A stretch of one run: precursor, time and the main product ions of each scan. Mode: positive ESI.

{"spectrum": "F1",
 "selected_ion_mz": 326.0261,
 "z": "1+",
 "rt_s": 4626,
 "peaks": [[83.0166, 104], [100.0945, 110], [199.9989, 199], [226.0228, 118], [251.1893, 166], [262.2538, 172], [266.1268, 999], [267.1415, 772], [269.3068, 105], [280.2966, 123], [281.2265, 188], [283.1840, 114], [289.2682, 142], [290.3224, 134], [291.3449, 593], [298.3130, 133], [308.2373, 899], [309.1057, 217]]}

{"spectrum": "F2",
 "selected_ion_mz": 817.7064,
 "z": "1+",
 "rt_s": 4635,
 "peaks": [[183.9998, 999], [184.9789, 226], [185.9919, 93], [758.7581, 31], [799.8649, 322]]}

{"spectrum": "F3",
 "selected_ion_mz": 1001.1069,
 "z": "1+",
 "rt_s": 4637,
 "peaks": [[335.3331, 320], [492.7307, 276], [632.8107, 413], [798.1371, 241], [810.5914, 265], [838.5402, 352], [839.8022, 543], [902.1863, 238], [915.2551, 325], [917.0026, 247], [920.1312, 419], [923.1970, 254], [941.2678, 377], [942.9686, 571], [944.0208, 301], [957.0563, 310], [966.1918, 477], [983.6646, 999]]}

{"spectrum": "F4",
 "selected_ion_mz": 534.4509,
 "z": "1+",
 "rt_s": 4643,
 "peaks": [[111.0973, 235], [230.2857, 279], [269.0652, 347], [294.1409, 231], [332.2521, 308], [371.3916, 453], [391.3353, 491], [411.4298, 281], [414.4584, 222], [416.2731, 218], [447.3946, 719], [474.5069, 476], [475.2639, 316], [494.4297, 587], [498.4882, 402], [504.7112, 454], [517.6149, 999], [525.4272, 294]]}

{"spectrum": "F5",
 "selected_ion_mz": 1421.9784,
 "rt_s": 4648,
 "peaks": [[673.0530, 228], [781.9874, 255], [795.9663, 238], [818.7131, 195], [832.8684, 356], [888.7025, 208], [917.5941, 572], [1032.3396, 264], [1140.4366, 212], [1153.4354, 216], [1168.1024, 357], [1220.5670, 219], [1293.9722, 340], [1336.3754, 347], [1337.2504, 153], [1362.1884, 145], [1392.0679, 646], [1404.2469, 999]]}

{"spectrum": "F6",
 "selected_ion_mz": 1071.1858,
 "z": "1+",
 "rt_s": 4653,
 "peaks": [[438.4842, 139], [526.5005, 155], [556.7960, 217], [588.6535, 256], [627.8384, 141], [723.6255, 148], [742.0663, 180], [852.1772, 186], [911.2568, 186], [915.2826, 132], [944.5864, 120], [951.3574, 268], [953.0820, 146], [973.4435, 122], [1011.8260, 309], [1013.0282, 209], [1053.6449, 999], [1054.4259, 883]]}

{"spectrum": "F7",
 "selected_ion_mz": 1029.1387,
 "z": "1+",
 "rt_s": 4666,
 "peaks": [[225.2324, 418], [388.1136, 143], [426.1127, 198], [650.9878, 189], [663.8193, 190], [811.7438, 321], [837.8018, 383], [844.7479, 260], [885.6279, 235], [912.7925, 336], [921.9885, 333], [923.8083, 140], [945.7195, 390], [967.8443, 262], [992.8774, 315], [993.6737, 563], [1011.0393, 744], [1011.9721, 999]]}

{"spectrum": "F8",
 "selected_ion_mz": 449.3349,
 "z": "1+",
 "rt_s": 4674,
 "peaks": [[141.0937, 559], [142.1191, 187], [151.0841, 76], [177.1224, 76], [219.0640, 59], [253.1754, 88], [289.1256, 230], [290.2561, 604], [291.1909, 350], [293.3022, 60], [308.2216, 224], [309.2691, 302], [375.3816, 62], [389.3525, 69], [391.3247, 95], [403.1894, 71], [431.4158, 999], [432.5094, 166]]}

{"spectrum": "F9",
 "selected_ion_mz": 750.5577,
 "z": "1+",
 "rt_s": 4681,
 "peaks": [[173.9250, 71], [184.0733, 999], [185.0772, 313], [282.3145, 200], [283.3195, 192], [338.3776, 267], [339.3796, 208], [344.9105, 63], [347.1100, 73], [387.2901, 104], [425.7486, 73], [477.9735, 72], [577.6487, 340], [579.6568, 87], [595.6551, 89], [626.5739, 90], [641.4132, 64], [747.2448, 64]]}

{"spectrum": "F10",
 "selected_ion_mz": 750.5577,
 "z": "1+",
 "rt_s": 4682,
 "peaks": [[184.1538, 270], [282.2737, 166], [296.2856, 188], [361.3378, 189], [364.2861, 583], [365.3106, 214], [387.3326, 226], [390.4131, 999], [576.7457, 428], [577.8211, 816], [578.8694, 480], [579.8140, 641], [580.7327, 204], [595.8792, 396], [626.6447, 472], [690.4355, 370], [692.6862, 189], [732.5366, 410]]}

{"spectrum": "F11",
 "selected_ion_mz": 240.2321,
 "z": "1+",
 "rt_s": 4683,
 "peaks": [[86.0506, 76], [97.9824, 93], [100.1275, 270], [112.9881, 128], [134.1239, 190], [155.1813, 93], [166.1818, 102], [167.1319, 68], [169.2138, 69], [178.0344, 104], [180.0840, 699], [181.0746, 841], [182.0531, 999], [198.9415, 77], [200.0109, 146], [205.1907, 102], [213.2187, 77], [223.1864, 110]]}

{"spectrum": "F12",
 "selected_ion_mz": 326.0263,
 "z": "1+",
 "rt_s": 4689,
 "peaks": [[101.0149, 62], [154.1349, 74], [200.1351, 79], [212.1785, 74], [223.1778, 106], [251.2767, 53], [266.0532, 999], [267.1974, 291], [268.1304, 105], [269.2758, 101], [270.2596, 45], [279.3172, 161], [285.1778, 62], [296.1917, 79], [296.8681, 65], [298.2767, 204], [308.3455, 669], [309.2990, 298]]}

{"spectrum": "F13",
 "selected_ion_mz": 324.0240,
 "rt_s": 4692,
 "peaks": [[140.0072, 214], [183.0358, 108], [184.1056, 126], [193.1019, 264], [212.2576, 103], [227.1563, 95], [261.2528, 303], [262.1302, 143], [264.2941, 445], [265.0715, 567], [267.1859, 131], [281.0220, 184], [282.1573, 517], [288.2828, 161], [296.3355, 264], [305.1768, 718], [306.2981, 999], [307.1939, 466]]}

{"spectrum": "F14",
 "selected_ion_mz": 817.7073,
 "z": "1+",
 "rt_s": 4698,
 "peaks": [[184.0084, 999], [185.0824, 206], [186.0621, 75], [799.8834, 325]]}

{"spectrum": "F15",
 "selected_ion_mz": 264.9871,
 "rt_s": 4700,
 "peaks": [[207.0029, 32], [221.9927, 78], [222.9768, 999], [223.9781, 726], [224.9788, 305], [264.9867, 327]]}

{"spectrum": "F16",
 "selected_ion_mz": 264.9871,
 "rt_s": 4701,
 "peaks": [[133.0697, 872], [135.0783, 91], [140.0958, 47], [148.1575, 122], [151.1369, 44], [166.1799, 62], [177.1870, 84], [180.8183, 149], [191.2238, 70], [193.1936, 107], [205.0650, 145], [206.1822, 109], [207.1339, 218], [209.2004, 106], [219.2214, 128], [223.2595, 134], [237.2042, 40], [247.3025, 999]]}

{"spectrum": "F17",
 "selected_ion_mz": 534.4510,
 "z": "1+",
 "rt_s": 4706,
 "peaks": [[243.2009, 148], [259.3128, 150], [303.1691, 173], [346.3589, 121], [394.3245, 263], [428.4280, 146], [454.3828, 104], [460.2868, 116], [473.2262, 138], [474.4548, 323], [475.2767, 179], [476.5254, 342], [492.4285, 139], [498.3808, 210], [499.4491, 171], [516.3654, 999], [517.3327, 430], [525.6941, 91]]}

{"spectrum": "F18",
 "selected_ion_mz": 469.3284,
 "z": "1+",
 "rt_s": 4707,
 "peaks": [[211.1525, 52], [281.1287, 51], [329.2599, 442], [338.3292, 56], [339.2187, 48], [353.3755, 49], [384.4124, 75], [409.2402, 527], [410.3441, 145], [411.3790, 135], [433.3560, 104], [434.5301, 73], [439.5258, 523], [440.3339, 56], [451.2733, 652], [452.4270, 999], [460.8210, 200], [461.4406, 176]]}

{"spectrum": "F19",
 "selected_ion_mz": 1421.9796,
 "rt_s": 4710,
 "peaks": [[533.8972, 457], [595.1005, 737], [608.1951, 693], [748.1982, 607], [820.0691, 553], [822.2131, 562], [861.0229, 999], [925.2369, 581], [1109.5458, 643], [1168.0736, 675], [1232.7334, 706], [1258.3895, 452], [1291.4037, 818], [1330.5603, 511], [1358.5264, 477], [1376.6876, 508], [1403.6183, 655], [1405.3867, 560]]}

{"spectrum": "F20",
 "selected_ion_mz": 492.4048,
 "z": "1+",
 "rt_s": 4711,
 "peaks": [[149.0927, 82], [215.1290, 60], [226.2082, 67], [240.2586, 156], [270.3138, 71], [317.0696, 65], [319.3255, 86], [432.4114, 192], [433.4584, 368], [445.5284, 60], [447.3751, 967], [456.4177, 84], [457.2409, 166], [473.3594, 72], [474.4228, 999], [475.4564, 910], [476.4712, 134], [484.2358, 186]]}

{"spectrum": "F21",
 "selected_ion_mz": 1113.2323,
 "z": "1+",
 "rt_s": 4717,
 "peaks": [[347.2882, 73], [365.4037, 93], [501.8354, 84], [749.8997, 95], [778.6470, 202], [808.8530, 65], [952.5649, 158], [967.9366, 70], [990.1906, 71], [1006.9283, 160], [1035.7678, 82], [1051.7385, 107], [1053.0143, 96], [1054.1959, 64], [1075.9432, 114], [1081.8131, 145], [1094.7673, 245], [1096.1060, 999]]}

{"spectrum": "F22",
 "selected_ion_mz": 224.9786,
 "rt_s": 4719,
 "peaks": [[105.0332, 9], [138.0005, 46], [138.9837, 6], [156.0107, 8], [162.0002, 20], [164.9226, 26], [165.1368, 6], [166.9574, 74], [166.9799, 8], [179.0270, 68], [179.1797, 7], [183.1127, 31], [196.9660, 14], [197.0366, 9], [197.0952, 6], [207.1489, 8], [207.1861, 9], [224.9788, 999]]}

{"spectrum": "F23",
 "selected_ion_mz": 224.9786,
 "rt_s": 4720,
 "peaks": [[109.0827, 51], [110.0997, 36], [111.1399, 36], [124.1620, 44], [125.0978, 33], [125.9789, 55], [127.0939, 55], [139.0441, 69], [151.1956, 38], [165.1415, 208], [168.0962, 48], [179.0554, 493], [183.1267, 247], [184.0923, 94], [196.0090, 34], [197.0943, 66], [202.0266, 68], [207.2264, 999]]}

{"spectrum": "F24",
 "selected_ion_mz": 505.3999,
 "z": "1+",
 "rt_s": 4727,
 "peaks": [[153.1434, 140], [281.1333, 246], [399.2323, 159], [417.2967, 228], [418.4096, 211], [441.3035, 450], [443.3539, 205], [445.1958, 743], [446.3457, 156], [447.3531, 190], [448.3569, 184], [461.4088, 288], [469.3619, 462], [473.5590, 208], [475.7453, 144], [488.5295, 999], [489.5488, 282], [497.1453, 547]]}

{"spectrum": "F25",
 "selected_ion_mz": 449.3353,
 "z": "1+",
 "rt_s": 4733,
 "peaks": [[85.0551, 215], [86.1066, 141], [99.0968, 320], [141.0428, 706], [142.0642, 684], [143.1501, 89], [277.3442, 80], [289.2011, 195], [290.1804, 534], [291.2428, 999], [307.1546, 144], [308.2404, 232], [309.2228, 221], [389.2390, 155], [391.2136, 315], [405.3152, 94], [431.3677, 950], [433.1482, 225]]}

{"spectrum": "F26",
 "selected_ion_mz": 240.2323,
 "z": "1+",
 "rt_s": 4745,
 "peaks": [[86.1106, 158], [100.1048, 189], [125.1009, 74], [126.0656, 65], [127.0533, 80], [150.0451, 80], [155.1614, 240], [161.9260, 97], [169.0121, 70], [179.9568, 374], [180.9807, 996], [181.9939, 999], [183.1065, 220], [185.1195, 64], [206.2637, 151], [212.1205, 111], [222.1148, 513], [223.1622, 434]]}

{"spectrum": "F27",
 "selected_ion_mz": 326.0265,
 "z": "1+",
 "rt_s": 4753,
 "peaks": [[222.9939, 32], [223.9777, 47], [224.9788, 376], [266.0052, 433], [266.9893, 999]]}

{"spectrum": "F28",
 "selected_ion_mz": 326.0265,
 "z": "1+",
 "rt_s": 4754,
 "peaks": [[83.1008, 75], [116.0991, 85], [132.0420, 146], [145.1111, 76], [179.9157, 178], [182.0225, 62], [226.2005, 92], [239.1868, 67], [263.2928, 79], [266.0395, 999], [267.1547, 313], [269.2753, 120], [279.3025, 90], [280.3223, 114], [281.2963, 94], [290.3278, 152], [291.2737, 220], [318.2843, 115]]}

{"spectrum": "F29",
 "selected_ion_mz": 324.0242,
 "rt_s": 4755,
 "peaks": [[222.9766, 215], [264.0029, 425], [264.9871, 999]]}

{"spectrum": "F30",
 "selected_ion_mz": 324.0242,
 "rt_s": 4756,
 "peaks": [[87.0330, 144], [123.0837, 212], [125.1697, 88], [178.2039, 171], [236.2251, 142], [248.2918, 87], [263.2992, 158], [264.1043, 572], [265.0972, 458], [268.2109, 102], [277.2941, 169], [278.2569, 150], [279.3477, 191], [281.9604, 130], [305.3611, 964], [306.2828, 999], [307.3376, 378], [316.3630, 169]]}

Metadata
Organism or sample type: Homo sapiens
MS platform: LTQ Orbitrap Velos
Time: 12 h
Method: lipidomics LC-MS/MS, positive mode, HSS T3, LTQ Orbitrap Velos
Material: primary lung fibroblasts
Treatment: icMERS-CoV infection
Data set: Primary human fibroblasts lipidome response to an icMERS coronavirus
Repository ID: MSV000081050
